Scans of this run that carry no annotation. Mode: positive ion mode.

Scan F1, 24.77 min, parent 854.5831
121.0623:349, 271.0933:479, 292.2522:455, 298.1307:333, 321.2325:406
322.1409:447, 333.2027:317, 337.1222:309, 338.1792:422, 371.1451:309
388.1546:317, 449.3636:731, 462.4743:317, 467.1849:495, 483.3318:325
508.3743:390, 528.3581:325, 543.3910:309, 556.2982:374, 579.3094:341
611.3498:366, 623.5544:317, 679.4993:333, 795.6152:309, 804.4782:455
838.5705:926, 839.5402:528, 854.5703:999

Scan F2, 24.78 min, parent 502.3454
91.0463:189, 93.0651:95, 103.0517:137, 119.0856:72, 121.0592:469
122.0664:83, 131.0832:90, 133.0833:280, 265.1749:77, 279.1393:83
289.2142:71, 291.2306:999, 292.2386:78, 297.1902:92, 299.1761:70
309.1875:118, 327.2009:164, 335.2574:104, 343.2233:82, 353.2130:91
359.1994:91, 393.2527:74, 397.2379:190, 429.2486:100, 469.3371:100
473.2564:71, 499.3901:77, 500.3695:200

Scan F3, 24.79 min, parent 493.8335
86.0922:362, 91.0461:346, 92.0442:433, 107.0646:330, 109.0697:999
114.9614:323, 133.1012:558, 139.0931:330, 273.2192:354, 274.2863:338
281.1701:472, 282.2362:346, 287.1542:378, 291.2503:330, 299.2340:338
307.3655:362, 329.2212:323, 332.9967:354, 340.2810:378, 351.9507:393
359.0917:385, 364.2649:378, 414.3193:330, 434.3714:385, 473.3348:645
486.5045:393, 491.3272:613, 492.3203:464

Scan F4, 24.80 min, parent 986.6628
115.0757:54, 117.0898:73, 177.1039:54, 288.1824:53, 291.2207:77
292.2356:98, 312.1796:74, 317.2707:50, 333.1049:54, 335.2436:53
339.1376:69, 367.0409:50, 386.1574:57, 438.2150:55, 442.3434:52
449.4769:53, 465.3338:56, 469.2012:54, 483.3304:62, 519.2675:61
529.3059:75, 547.2731:50, 561.3164:68, 589.7805:75, 605.3081:52
784.2081:55, 970.6331:126, 986.6613:999

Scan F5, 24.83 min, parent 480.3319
91.0511:356, 97.0590:138, 103.0495:513, 105.0620:149, 106.0659:246
107.0479:216, 119.0724:173, 121.0623:745, 131.0847:335, 132.0884:143
133.0880:330, 261.2129:213, 273.2150:289, 283.2637:194, 291.2271:999
293.2476:186, 309.1932:470, 317.2396:184, 343.2335:502, 349.0703:332
351.0190:140, 385.0058:162, 385.2188:157, 444.3685:189, 459.2782:227
463.2738:175, 477.3050:200, 478.3631:159

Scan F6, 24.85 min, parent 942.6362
87.0358:721, 90.0639:611, 130.0815:708, 133.0844:680, 134.0871:763
267.1820:611, 294.2414:763, 304.1658:805, 313.8645:583, 324.1751:597
340.3698:597, 375.8226:680, 382.3111:583, 394.1432:597, 421.1998:749
430.3400:597, 469.2985:583, 534.2540:860, 554.2679:597, 563.5192:611
586.1207:721, 624.3290:597, 783.6709:736, 855.4881:999, 908.4603:611
926.3669:694, 927.6209:652, 928.5992:846

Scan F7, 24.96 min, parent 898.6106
124.0487:261, 125.1345:333, 147.0707:250, 267.1808:233, 273.2324:278
291.2296:782, 292.2256:672, 304.0865:305, 355.2222:300, 363.1258:233
381.1339:266, 383.2012:233, 385.1629:216, 393.2589:250, 403.2786:289
409.3335:305, 467.1837:239, 508.3579:216, 537.9953:216, 650.4236:211
653.3835:266, 765.6774:222, 794.5683:255, 815.5184:233, 842.6738:233
843.5318:255, 882.5706:494, 883.5868:999

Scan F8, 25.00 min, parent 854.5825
107.0809:84, 122.0643:109, 133.0824:97, 147.0832:157, 188.0647:95
286.1322:94, 291.2320:300, 301.1315:174, 318.2513:102, 323.1703:75
328.2079:84, 330.9515:90, 334.3033:75, 335.2571:141, 338.1157:111
368.7377:90, 384.1456:145, 402.1132:77, 430.2492:87, 432.0226:78
494.1885:78, 559.0685:75, 577.5052:94, 794.5379:104, 838.5566:999
839.5508:650, 848.9180:73, 854.5811:895

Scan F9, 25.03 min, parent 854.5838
112.8920:50, 117.0854:50, 121.0590:118, 133.0782:258, 147.0759:65
291.2250:302, 292.2404:113, 301.1263:57, 305.1867:50, 310.0925:82
317.2510:82, 335.2533:78, 336.1215:51, 338.1387:63, 397.2239:60
441.2427:56, 474.2453:64, 486.2876:56, 519.2620:63, 650.8784:50
712.6186:52, 722.4686:55, 813.3594:53, 837.5513:124, 838.5531:919
839.5724:470, 840.5746:74, 854.5746:999

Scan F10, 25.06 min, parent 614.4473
109.1106:55, 117.0610:41, 133.0801:73, 227.1925:110, 271.2281:69
271.7147:41, 272.0582:37, 281.0483:48, 288.2046:43, 295.2120:56
301.1418:192, 313.2341:53, 315.2520:53, 337.2318:47, 353.2527:39
359.2757:104, 360.2637:34, 393.2023:46, 457.3176:40, 472.2181:34
509.3766:35, 544.3273:40, 597.4173:988, 597.6740:35, 598.4290:194
599.4487:87, 612.4120:73, 614.4385:999

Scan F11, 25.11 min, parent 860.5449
126.0716:318, 291.7379:403, 296.0327:333, 296.1780:372, 301.1453:341
330.0766:318, 348.0929:380, 363.2617:294, 385.1701:318, 386.3909:325
387.1394:333, 389.2698:318, 422.1262:372, 427.1157:310, 448.2402:333
467.3380:333, 468.2115:325, 473.3147:380, 477.1250:310, 490.0838:410
539.1967:325, 551.5232:465, 593.3202:302, 611.3032:380, 643.3354:318
727.4581:991, 734.4993:310, 860.5432:999

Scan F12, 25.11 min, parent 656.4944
99.0724:74, 109.0985:106, 157.1214:83, 265.0472:74, 273.1989:74
299.2267:77, 301.1395:84, 302.1667:73, 309.1880:73, 337.2338:105
349.2192:83, 355.1349:89, 361.2274:83, 367.2693:76, 381.3098:86
407.2198:105, 453.3426:77, 459.2575:89, 465.3292:80, 467.1834:90
542.3593:87, 619.4813:79, 639.4744:360, 640.4547:133, 641.4349:149
653.4655:83, 654.4688:182, 656.4910:999

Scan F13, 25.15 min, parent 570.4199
105.0771:61, 121.0271:131, 149.0243:300, 205.0981:58, 265.1629:59
271.2179:106, 279.1714:78, 292.1405:59, 293.1999:142, 294.2222:74
301.1374:999, 316.2417:85, 334.1957:68, 342.1615:86, 344.1834:63
371.2188:95, 383.3373:76, 419.2622:85, 482.1545:70, 485.2950:78
509.3528:94, 512.3502:75, 515.3708:59, 553.3900:918, 554.3964:206
555.4008:98, 568.4117:74, 570.4159:906

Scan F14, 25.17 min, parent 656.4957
99.0714:72, 101.0525:70, 157.1327:52, 273.2027:84, 291.2096:43
292.1400:42, 301.1442:112, 331.2462:88, 343.1494:44, 349.2290:61
389.2762:110, 407.3093:43, 408.3014:77, 431.2987:64, 438.2129:48
439.3263:46, 444.2597:41, 459.3323:50, 486.0757:44, 489.3226:47
514.3251:41, 524.2999:53, 638.3818:53, 639.4627:353, 640.4764:189
654.1744:44, 654.4440:70, 656.4882:999

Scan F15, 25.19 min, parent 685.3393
107.0740:97, 133.0887:18, 260.1602:183, 261.1617:29, 295.1147:15
305.1978:16, 306.1947:21, 310.1038:15, 319.1228:26, 324.1071:17
339.1295:23, 348.2092:122, 349.2143:40, 351.1526:38, 361.1273:19
362.1194:48, 363.1375:16, 394.1552:35, 404.1209:15, 405.2639:15
466.1851:19, 503.3256:15, 589.4180:22, 667.3298:38, 668.3320:35
671.5079:15, 683.4285:153, 685.3387:999

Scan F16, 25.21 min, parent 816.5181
101.0565:155, 250.2666:37, 292.0456:50, 302.0443:50, 307.1195:38
315.2043:36, 338.2340:44, 350.7573:92, 381.2574:53, 389.1072:38
392.1960:34, 401.2528:37, 407.1947:38, 411.2506:34, 443.1008:34
450.2211:57, 455.2528:42, 508.2693:36, 551.0996:48, 562.1779:35
570.0976:43, 645.5403:40, 671.7015:36, 683.4082:37, 781.5123:69
801.5623:38, 813.3221:36, 816.5118:999

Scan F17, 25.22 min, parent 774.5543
92.0550:59, 101.0570:999, 275.1849:58, 286.1421:56, 292.7115:65
297.1131:56, 299.7076:81, 307.2034:63, 325.2085:120, 333.2170:95
365.0891:61, 368.2117:58, 421.2066:96, 449.3083:58, 465.2330:62
467.0964:58, 526.3281:56, 605.5358:153, 608.0692:55, 608.4620:56
666.8799:68, 687.4926:72, 704.4506:85, 757.5692:72, 758.5225:90
759.4000:69, 759.5031:76, 774.5526:891

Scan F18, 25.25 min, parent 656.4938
99.0687:37, 115.0733:35, 117.0954:26, 133.0800:34, 157.1201:64
291.2196:86, 301.1411:55, 309.2245:71, 329.0864:33, 365.2963:23
367.2722:41, 369.1369:25, 376.1237:32, 377.2255:25, 407.2996:25
446.0618:24, 459.2730:26, 465.3429:45, 467.2391:24, 483.3568:28
503.3518:23, 639.4564:225, 640.4660:119, 641.4572:45, 653.3165:26
653.4291:41, 654.4530:30, 656.4908:999

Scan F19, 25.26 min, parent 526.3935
95.0780:236, 107.0452:147, 117.0899:154, 130.0448:340, 228.2098:130
261.1848:116, 270.0353:208, 291.2264:181, 301.1426:162, 308.1065:118
315.2501:268, 327.2122:470, 345.1863:140, 346.1357:116, 359.2695:249
373.2621:164, 378.1881:125, 379.3297:116, 389.1814:111, 400.3957:113
422.3195:154, 483.2666:171, 489.1804:193, 509.3639:999, 510.3578:495
523.5353:159, 524.4052:335, 526.3860:714

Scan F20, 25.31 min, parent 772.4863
101.0563:175, 102.0533:12, 276.1835:13, 293.1925:18, 308.1532:11
333.2012:10, 345.2198:16, 350.2152:11, 351.2295:15, 391.0681:11
407.2995:10, 411.4405:11, 420.2305:10, 423.3100:21, 431.2563:13
435.2662:11, 438.1118:12, 503.2632:14, 565.2667:14, 685.3696:30
686.3676:28, 687.3866:13, 701.4606:12, 755.3266:11, 757.5154:29
758.5295:19, 765.8058:12, 772.4857:999

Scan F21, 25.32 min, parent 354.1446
105.0306:33, 109.0249:27, 115.0544:43, 117.0604:28, 194.0819:29
258.0954:29, 299.1852:30, 305.1259:26, 308.1447:52, 317.1157:57
320.1022:66, 321.2482:27, 336.1384:863, 337.1376:178, 337.3118:29
338.1222:33, 352.1302:46, 354.1469:999

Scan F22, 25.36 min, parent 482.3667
93.0698:125, 95.0829:465, 96.0854:109, 105.0710:106, 107.0872:102
109.1033:259, 121.0593:123, 124.0731:120, 133.0914:109, 251.7435:118
269.2173:139, 272.1687:106, 278.2135:106, 283.1734:412, 284.9713:113
295.2713:106, 300.1385:113, 311.2807:113, 378.1070:125, 412.3396:171
429.2818:166, 444.3098:150, 465.1134:102, 465.3386:999, 466.3321:173
466.7759:127, 480.1441:150, 480.2841:173

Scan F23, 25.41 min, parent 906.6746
135.1427:176, 292.0717:198, 294.2401:189, 371.1169:207, 407.2795:194
443.3014:216, 461.0607:202, 467.3448:189, 503.5446:348, 510.3716:202
521.0383:198, 531.5482:511, 541.2415:198, 542.1796:198, 549.5403:269
661.3612:167, 674.2971:233, 693.5637:176, 701.2715:202, 711.6138:202
712.5781:392, 720.2626:180, 751.0460:185, 770.3929:198, 771.4827:312
772.4964:999, 773.5300:321, 780.4921:167

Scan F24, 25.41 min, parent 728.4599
135.0804:11, 287.1497:25, 319.2187:24, 343.1242:11, 346.2112:13
347.1509:14, 375.1972:24, 405.1539:12, 429.2858:18, 430.3048:14
463.2285:18, 479.2444:16, 537.4911:22, 641.3494:78, 642.3481:27
643.3417:21, 708.4822:59, 709.4999:33, 724.5130:14, 725.5127:127
726.5082:90, 726.7203:14, 728.4594:999

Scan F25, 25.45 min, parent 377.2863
96.0400:239, 100.0700:302, 121.0598:314, 122.0275:151, 155.0726:195
227.2055:283, 263.1117:189, 269.2188:270, 287.1353:201, 287.2496:264
287.3378:101, 295.1890:157, 297.2371:302, 312.1881:220, 316.1014:201
318.8100:145, 320.9148:119, 322.2912:182, 338.2044:283, 340.2667:320
341.3076:220, 357.2008:528, 359.1309:207, 361.1455:101, 361.2842:239
363.3187:182, 374.6538:126, 375.2354:999

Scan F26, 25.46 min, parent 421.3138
93.0739:86, 95.0811:167, 105.0646:145, 107.0895:89, 108.1008:76
109.1044:89, 112.0837:91, 113.0929:86, 141.1338:89, 151.0959:84
231.9199:80, 278.2050:160, 295.2261:318, 296.2283:290, 297.2273:194
300.2229:100, 301.1335:97, 302.1129:76, 339.2715:80, 365.3030:186
366.3015:638, 367.3174:210, 371.2891:93, 376.2681:95, 394.9352:78
406.2860:130, 419.2779:999, 421.3191:121

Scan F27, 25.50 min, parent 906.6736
127.1541:296, 339.0829:363, 343.1195:303, 347.2609:348, 352.0946:303
359.1002:355, 376.0746:392, 408.3090:340, 423.3060:481, 424.2993:599
450.2729:311, 500.3039:326, 507.3497:451, 508.3493:333, 509.3113:999
514.5749:326, 524.3722:363, 549.5547:481, 550.5531:370, 611.3268:326
622.3897:377, 639.4589:340, 712.6048:466, 760.8668:377, 763.3206:303
772.4705:407, 773.4770:496, 891.6340:377

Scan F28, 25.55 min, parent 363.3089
105.0746:721, 106.0748:583, 112.0809:111, 114.0822:278, 130.0401:500
145.1027:458, 269.1507:555, 274.1344:375, 276.1998:514, 284.1958:416
288.2638:666, 295.2132:264, 295.3151:485, 298.9406:83, 303.2073:569
305.2193:208, 309.1673:83, 315.0945:472, 332.1273:347, 345.2024:999
346.3074:458, 348.1555:444, 359.8583:69, 361.2235:694, 361.3695:735

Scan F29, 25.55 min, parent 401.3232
91.0482:76, 93.0667:62, 98.0901:119, 103.0480:74, 109.0964:133
122.1377:71, 124.0720:73, 131.0770:64, 266.1828:61, 271.1634:99
277.2197:881, 278.2143:253, 286.9541:66, 295.2310:999, 296.2184:210
301.1300:92, 311.2878:62, 315.1121:83, 339.2398:64, 342.2311:74
343.1274:69, 361.2107:71, 365.2950:308, 367.2357:78, 368.2293:111
389.3046:62, 399.2659:876, 399.7934:59

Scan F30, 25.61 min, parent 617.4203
133.0888:279, 273.2188:197, 289.2452:179, 291.2372:999, 292.2393:187
293.2212:171, 295.1134:218, 311.1987:158, 312.2153:223, 313.2105:789
335.2557:302, 343.1276:239, 362.0966:239, 385.2616:463, 421.3313:181
423.3005:337, 457.3156:179, 458.3163:181, 491.2755:218, 523.4127:628
540.4460:305, 582.3976:171, 601.4124:221, 614.3932:221, 614.5109:231
615.3009:405, 615.4236:321, 617.4262:660

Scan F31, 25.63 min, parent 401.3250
91.0518:169, 93.0618:76, 95.0756:135, 99.1005:46, 103.0451:56
104.0446:51, 107.0836:160, 119.0913:46, 121.1193:52, 125.0837:47
259.2094:52, 267.0935:51, 277.2121:619, 278.2123:287, 295.2240:999
296.2251:123, 299.1396:75, 301.1475:66, 313.2591:52, 314.8565:58
315.9993:51, 343.1151:123, 347.2834:111, 348.3030:73, 365.3044:160
382.3974:61, 399.2086:56, 399.3433:140

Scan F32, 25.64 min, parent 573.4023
100.0903:299, 103.0784:317, 105.0707:469, 133.0882:323, 149.0241:786
276.9160:299, 279.1585:408, 280.1675:311, 291.2211:999, 292.2369:487
297.2376:743, 301.1329:603, 327.2160:341, 343.1261:402, 397.2315:451
403.2337:329, 415.3111:390, 423.3195:408, 424.3049:615, 437.2677:396
439.2024:432, 493.0219:311, 510.3883:390, 514.1818:353, 519.3228:323
540.3676:463, 553.3782:420, 571.4037:323

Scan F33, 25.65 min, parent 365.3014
100.0527:239, 107.0846:174, 109.0976:363, 117.0908:298, 135.0585:239
146.0562:239, 147.0574:189, 161.1337:244, 257.1898:159, 258.1723:149
276.2002:253, 277.1974:432, 289.2396:149, 295.0026:194, 300.1964:139
301.2108:184, 306.1168:199, 315.1328:159, 315.2639:174, 318.2671:244
332.2897:244, 346.2188:239, 347.2236:239, 348.3203:189, 349.2925:999
350.8000:139, 351.2781:224, 363.3189:154

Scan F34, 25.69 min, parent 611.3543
103.0770:12, 154.0841:12, 269.2395:12, 274.1880:14, 291.2100:14
297.2301:17, 306.7280:12, 319.2160:12, 327.1812:20, 329.2344:16
331.2430:16, 334.2454:14, 341.2102:18, 351.3239:12, 355.0906:13
372.7658:14, 395.2593:13, 475.1003:13, 523.2410:14, 525.3676:15
548.2994:12, 577.2991:14, 578.3346:14, 582.4186:13, 592.4030:16
595.4706:12, 609.3530:57, 611.3527:999

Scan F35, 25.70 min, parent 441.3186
105.0698:281, 107.0922:208, 124.0636:124, 133.0882:128, 251.1189:150
267.1740:124, 285.2285:128, 291.2370:150, 301.1252:204, 303.0286:248
304.1974:146, 324.0897:401, 326.0277:150, 331.0450:150, 336.0674:135
359.3165:164, 363.2509:131, 369.3050:164, 373.3401:157, 379.2709:150
380.3802:339, 385.1473:153, 403.2579:142, 404.2775:153, 422.2218:160
423.3454:314, 427.2854:135, 439.2912:999

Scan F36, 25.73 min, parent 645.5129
102.0882:232, 273.2418:43, 291.2037:26, 295.1210:25, 301.1364:28
309.1874:34, 345.1214:33, 350.1277:33, 367.2275:43, 373.2634:26
411.2558:29, 416.0991:26, 447.3364:37, 453.3376:36, 473.3678:55
491.3824:110, 492.3890:55, 511.3656:32, 518.3093:46, 527.4045:34
528.3615:25, 627.4764:72, 628.4567:25, 629.3848:24, 630.5099:26
631.3991:36, 643.3583:32, 645.5150:999

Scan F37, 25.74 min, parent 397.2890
98.0884:500, 100.0691:672, 105.0630:810, 109.0929:861, 112.0808:586
263.1573:638, 269.0588:655, 271.1538:896, 282.2577:431, 288.9276:827
291.1772:723, 296.2915:792, 299.1521:741, 299.2531:500, 329.8775:569
335.2605:982, 341.0092:517, 341.2878:810, 353.1477:431, 362.3028:603
363.2869:620, 364.3545:586, 369.2962:603, 379.1976:999, 380.2470:500
382.3833:569, 383.2729:586, 395.3105:741

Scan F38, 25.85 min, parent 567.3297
91.0400:19, 107.0814:17, 121.1096:17, 143.0933:16, 267.2289:16
270.0340:40, 283.1834:17, 287.0943:26, 309.1745:17, 332.2266:18
354.2901:20, 371.2229:24, 414.2935:16, 428.2353:22, 440.2601:18
445.3169:16, 455.2283:16, 472.1995:19, 498.4566:17, 523.4703:17
530.2784:21, 536.2896:19, 550.3243:17, 551.4441:25, 564.1955:16
564.6571:23, 565.3713:52, 567.3284:999

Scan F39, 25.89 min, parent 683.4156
94.0589:38, 103.0539:54, 105.0680:655, 106.0777:60, 121.0740:42
295.1277:41, 301.1358:35, 327.1932:32, 329.1743:44, 343.1107:55
373.2191:31, 379.1524:29, 405.2065:39, 425.4585:32, 447.3257:30
464.2991:29, 485.2864:37, 546.3584:28, 571.3615:38, 589.4265:133
590.4220:35, 632.4080:31, 663.4522:144, 664.4490:40, 680.4899:276
681.3154:39, 681.4814:170, 683.4230:999

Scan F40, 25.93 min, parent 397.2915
84.0370:569, 98.0924:584, 100.0676:630, 102.9880:707, 105.0251:476
132.0831:584, 147.0740:553, 261.1885:569, 269.3136:461, 270.2888:430
271.1523:815, 271.2680:538, 272.1702:615, 283.1652:584, 287.2322:553
296.2304:523, 299.1413:999, 318.1118:553, 336.1430:569, 349.1664:584
349.2647:692, 364.2881:523, 364.3839:538, 372.2072:784, 377.4241:584
378.1813:692, 382.3854:646, 395.2625:569

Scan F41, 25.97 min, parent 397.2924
95.0738:388, 98.0898:398, 103.0575:310, 105.0650:999, 117.0658:505
119.0879:427, 121.0617:630, 130.0529:339, 146.0228:388, 188.1061:475
270.1628:505, 271.1522:524, 282.1385:310, 291.2830:349, 298.1540:446
299.1516:359, 309.2741:359, 310.2053:417, 335.1077:398, 348.8769:465
352.1504:349, 352.3583:330, 356.1995:359, 361.2880:398, 363.3207:310
379.3447:378, 381.2407:427, 395.3076:495

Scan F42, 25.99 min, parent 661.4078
105.0670:999, 106.0701:123, 308.1618:36, 309.2022:80, 327.1531:31
329.1797:45, 346.2034:33, 361.2417:212, 362.2449:70, 363.2430:110
371.2137:40, 373.2081:38, 375.2486:35, 523.4795:49, 547.3181:34
567.4424:48, 584.4596:85, 585.4805:34, 606.3744:34, 641.4643:34
642.4883:35, 643.4035:169, 644.4119:72, 645.3997:66, 646.3937:40
658.4828:37, 659.4348:43, 661.4012:110

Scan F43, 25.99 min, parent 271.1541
91.0452:605, 97.0956:267, 101.0587:549, 105.0831:999, 111.0794:563
123.1111:577, 255.1567:492, 269.2160:661

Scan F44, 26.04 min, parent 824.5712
131.0670:96, 261.2228:87, 291.2175:91, 296.3156:83, 335.2217:89
338.1141:118, 343.1571:123, 345.2067:91, 352.1534:106, 375.2464:137
381.2162:100, 394.1592:83, 401.2315:125, 411.3466:131, 423.3118:181
434.1002:89, 450.3242:89, 484.9993:116, 493.2459:120, 526.3114:93
545.2921:133, 579.2824:145, 581.0703:89, 691.3669:395, 742.9689:112
771.4101:154, 808.5330:170, 824.5708:999

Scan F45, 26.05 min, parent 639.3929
103.0467:35, 105.0670:999, 106.0708:116, 331.2211:115, 477.2768:47
619.4175:38, 636.4618:59, 637.4530:74, 639.3994:341

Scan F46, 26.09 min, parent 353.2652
95.0471:494, 106.0643:611, 107.0805:459, 109.1049:694, 119.0841:505
121.0671:365, 270.0739:306, 270.2209:846, 273.0193:212, 273.2306:341
277.2141:447, 294.3142:270, 295.1160:541, 298.1254:482, 298.7668:223
299.2750:588, 309.0841:447, 311.1246:999, 313.0149:459, 319.2943:365
326.1125:447, 335.2595:529, 336.4185:600, 337.2619:529, 350.4177:247
351.2302:729, 351.6731:564, 353.2629:541

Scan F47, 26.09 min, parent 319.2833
97.0675:171, 105.0793:453, 107.0767:144, 111.1119:265, 115.0496:171
117.0745:342, 131.0798:265, 131.9750:33, 135.0123:116, 136.9308:127
157.1019:226, 255.2303:254, 259.9492:33, 266.2380:66, 285.2394:999
287.2566:149, 288.0776:177, 289.2112:160, 301.2037:155, 317.1143:800

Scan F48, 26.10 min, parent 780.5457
117.0865:21, 121.0592:43, 217.0404:24, 261.2215:51, 271.7237:27
273.2021:21, 289.2566:28, 291.2178:66, 305.2479:50, 307.2434:28
316.1289:23, 324.7101:24, 331.2225:41, 343.2252:24, 344.9652:24
349.2719:32, 375.2499:46, 381.2748:23, 407.2991:24, 420.1958:22
442.3638:21, 444.1618:22, 509.2210:25, 610.2946:21, 663.4194:21
763.5172:91, 764.5159:107, 780.5418:999

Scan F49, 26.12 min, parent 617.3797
103.0458:41, 105.0682:999, 106.0691:122, 133.0897:35, 329.1883:87
331.2171:93, 343.1286:31, 361.2467:87, 362.2411:30, 363.2472:58
373.2141:33, 397.2351:52, 477.2726:64, 599.3952:31, 601.3997:33
615.3809:36

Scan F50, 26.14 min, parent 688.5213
107.0791:83, 133.0903:49, 277.2018:52, 309.1877:51, 311.1234:52
319.2194:52, 331.2256:82, 339.2339:49, 390.2946:49, 409.2835:57
419.2709:56, 451.2013:52, 459.3393:45, 467.3047:56, 503.3017:482
549.4858:168, 550.4875:106, 571.4356:49, 572.3888:96, 589.4328:171
635.5079:56, 653.5109:95, 655.4273:56, 671.5274:177, 672.5074:78
685.4308:60, 686.4742:103, 688.5203:999

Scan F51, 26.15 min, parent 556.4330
117.0836:440, 121.0992:413, 283.1783:579, 291.2128:999, 300.1498:873
307.1863:393, 311.1304:413, 317.2748:446, 323.1877:420, 327.1900:513
331.2991:426, 335.2584:699, 365.2240:406, 371.2401:426, 375.2520:606
382.1838:406, 384.3213:406, 417.2210:393, 421.3338:500, 423.3206:726
491.4312:433, 499.3248:433, 528.3945:433, 538.3704:779, 539.4036:866
540.4141:653, 546.3545:500, 554.5554:813

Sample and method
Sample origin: Streptomyces fradiae
Instrument: micrOTOF-Q II
Preparation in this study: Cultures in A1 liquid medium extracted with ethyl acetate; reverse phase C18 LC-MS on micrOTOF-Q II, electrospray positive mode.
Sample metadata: extract: ethyl acetate; material: bacterial culture extract; method: C18 reverse phase, ESI positive, micrOTOF-Q II; insecticidal activity class: A; medium: A1 liquid medium
Title: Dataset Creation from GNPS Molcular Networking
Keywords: Marine, Bacteria
